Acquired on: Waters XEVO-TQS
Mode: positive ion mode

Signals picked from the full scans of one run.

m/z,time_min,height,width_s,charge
212.161,0.42,7.1e6,16,-
168.883,0.47,7.3e6,19,-
186.873,0.53,7.6e6,19,-
346.150,0.74,7.6e6,28,-
185.465,0.74,6.9e6,28,-
141.610,0.95,7.8e6,32,-
137.384,2.11,7.1e6,13,-
312.414,2.11,6.2e6,13,-
202.878,2.27,7.7e6,19,-
158.832,3.59,7.6e6,22,-
143.786,3.64,7.4e6,28,-
303.772,3.69,7.8e6,16,-
200.253,3.90,7.3e6,38,-
140.457,3.90,6.5e6,19,-
304.668,3.90,6.5e6,25,-
345.894,3.96,7.6e6,22,-
311.774,3.96,7.0e6,25,-
225.221,3.96,6.4e6,47,-
216.963,4.01,7.5e6,41,-
216.835,4.01,7.2e6,51,-
161.905,4.01,6.7e6,57,-
223.301,4.06,7.2e6,38,-
298.074,4.06,6.7e6,25,-
140.777,4.06,6.6e6,47,-
304.988,4.06,6.1e6,38,-
333.027,4.11,7.5e6,47,-
217.155,4.17,7.5e6,47,-
217.027,4.17,6.9e6,47,-
178.678,4.22,6.9e6,25,-
311.710,4.27,7.6e6,22,-
161.777,4.27,6.5e6,51,-
161.649,4.27,6.2e6,22,-
217.283,4.27,5.8e6,19,-
278.869,4.27,4.9e6,47,-
216.771,4.32,7.2e6,38,-
216.642,4.32,6.7e6,16,-
208.576,4.32,6.0e6,32,-
332.899,4.32,5.5e6,35,-
214.722,4.32,5.3e6,19,-
215.106,4.32,4.9e6,19,-
162.161,4.38,7.6e6,41,-
214.850,4.38,6.0e6,32,-
209.280,4.38,6.0e6,38,-
233.031,4.43,5.8e6,22,-
232.839,4.43,5.6e6,38,-
371.116,4.43,5.4e6,32,-
161.841,4.48,6.5e6,47,-
232.967,4.48,5.8e6,28,-
233.160,4.54,5.8e6,25,-
279.189,4.54,4.8e6,57,-
422.328,4.59,4.3e6,158,-
159.856,4.64,3.6e6,16,-
137.448,4.69,5.4e6,22,-
119.073,4.69,5.4e6,25,-
258.063,4.69,5.2e6,13,-
211.073,4.69,3.5e6,22,-
118.817,4.69,3.5e6,13,-
97.753,4.69,3.4e6,47,-
279.253,4.69,3.4e6,92,-
159.984,4.75,4.6e6,16,-
166.514,4.75,4.0e6,47,-
297.882,4.75,3.0e6,47,-
174.837,4.75,2.6e6,35,-
140.457,4.80,5.0e6,28,-
168.371,4.80,4.1e6,19,-
278.741,4.85,3.3e6,95,-
279.125,4.96,4.0e6,139,-
120.098,5.01,2.8e6,57,-
123.747,5.01,2.7e6,73,-
141.225,5.01,2.5e6,54,-
142.186,5.01,2.3e6,38,-
298.138,5.12,2.3e6,16,-
174.965,5.12,2.1e6,25,-
332.899,5.17,2.5e6,32,-
146.731,5.17,2.3e6,38,-
297.946,5.17,2.2e6,22,-
175.157,5.17,1.7e6,28,-
239.241,5.22,2.3e6,32,-
278.613,5.27,2.3e6,28,-
144.555,5.33,2.6e6,85,-
233.096,5.38,4.8e6,63,-
225.093,5.38,2.3e6,32,-
121.826,5.38,2.0e6,19,-
178.614,5.43,6.0e6,89,-
234.888,5.43,2.4e6,47,-
146.923,5.43,2.3e6,28,-
121.762,5.43,2.3e6,22,-
298.010,5.43,2.3e6,44,-
165.298,5.43,2.0e6,16,-
172.980,5.48,3.0e6,73,-
140.905,5.48,2.6e6,35,-
359.850,5.48,2.5e6,54,-
225.157,5.48,2.2e6,19,-
185.272,5.48,2.0e6,35,-
234.952,5.48,1.9e6,54,-
337.252,5.48,1.9e6,25,-
360.746,5.48,1.8e6,38,-
179.382,5.54,4.0e6,85,-
172.788,5.54,3.7e6,76,-
360.234,5.54,3.0e6,35,-
97.625,5.54,2.0e6,41,-
179.318,5.59,5.9e6,117,-
219.139,5.59,3.8e6,51,-
173.044,5.59,3.4e6,82,-
240.906,5.59,1.9e6,19,-
162.289,5.64,4.2e6,85,-
216.707,5.64,3.4e6,89,-
183.352,5.64,3.1e6,25,-
422.456,5.64,2.8e6,117,-
394.738,5.64,2.7e6,32,-
298.074,5.64,2.1e6,32,-
168.371,5.64,2.0e6,22,-
422.520,5.70,2.2e6,22,-
120.226,5.75,2.9e6,41,-
333.475,5.75,2.0e6,41,-
140.841,5.80,2.7e6,35,-
200.573,5.80,1.9e6,28,-
140.777,5.80,1.7e6,16,-
178.678,5.85,7.4e6,79,-
174.773,5.85,2.4e6,51,-
123.683,5.85,2.2e6,63,-
219.075,5.91,3.6e6,51,-
145.259,5.91,2.9e6,120,-
225.093,5.91,2.5e6,16,-
146.795,5.91,2.4e6,44,-
172.660,5.91,2.2e6,57,-
59.082,5.91,1.9e6,35,-
178.550,5.96,5.0e6,60,-
215.170,5.96,4.9e6,57,-
215.234,5.96,3.4e6,60,-
214.594,5.96,3.4e6,66,-
218.627,5.96,2.9e6,44,-
175.221,5.96,2.2e6,47,-
240.714,5.96,2.0e6,44,-
174.709,5.96,1.9e6,25,-
214.978,6.01,5.4e6,47,-
161.649,6.01,4.3e6,70,-
214.850,6.01,4.1e6,79,-
233.288,6.01,3.9e6,70,-
218.883,6.01,3.4e6,76,-
233.352,6.01,2.7e6,57,-
175.157,6.01,2.7e6,19,-
59.210,6.01,2.6e6,22,-
240.970,6.01,2.4e6,47,-
219.267,6.01,2.4e6,44,-
147.115,6.01,2.3e6,19,-
161.713,6.06,7.0e6,63,-
232.775,6.06,5.7e6,54,-
232.903,6.06,5.4e6,79,-
215.106,6.06,4.9e6,70,-
233.031,6.06,4.8e6,79,-
238.729,6.06,4.6e6,54,-
239.113,6.06,4.6e6,41,-
238.857,6.06,4.6e6,13,-
214.786,6.06,4.5e6,60,-
238.985,6.06,4.4e6,28,-
173.172,6.06,4.4e6,73,-
214.722,6.06,4.1e6,79,-
214.658,6.06,4.1e6,73,-
233.224,6.06,4.1e6,79,-
172.916,6.06,4.0e6,76,-
238.601,6.06,3.9e6,32,-
215.298,6.06,3.9e6,79,-
239.049,6.06,3.7e6,95,-
239.241,6.06,3.4e6,28,-
239.177,6.06,3.3e6,57,-
241.098,6.06,3.2e6,47,-
184.952,6.06,3.1e6,47,-
157.167,6.06,3.0e6,60,-
218.691,6.06,3.0e6,25,-
235.016,6.06,2.9e6,13,-
175.093,6.06,2.8e6,60,-
174.965,6.06,2.8e6,32,-
161.520,6.06,2.6e6,51,-
156.655,6.06,2.5e6,57,-
182.584,6.06,2.5e6,38,-
214.530,6.06,2.4e6,66,-
239.305,6.06,2.4e6,35,-
241.162,6.06,2.4e6,25,-
241.034,6.06,2.4e6,19,-
241.226,6.06,2.2e6,19,-
238.665,6.06,2.1e6,51,-
168.371,6.06,2.1e6,19,-
216.514,6.06,2.1e6,19,-
215.042,6.12,5.9e6,57,-
238.793,6.12,3.8e6,82,-
219.011,6.12,3.7e6,76,-
218.755,6.12,3.5e6,73,-
219.203,6.12,3.4e6,44,-
218.819,6.12,3.3e6,47,-
216.578,6.12,3.1e6,82,-
185.208,6.12,3.1e6,60,-
59.018,6.12,2.7e6,35,-
179.447,6.12,2.2e6,19,-
105.052,6.12,2.0e6,38,-
161.584,6.17,4.9e6,38,-
218.947,6.17,3.7e6,38,-
360.426,6.28,3.3e6,63,-
360.042,6.33,3.1e6,22,-
140.777,6.33,3.0e6,109,-
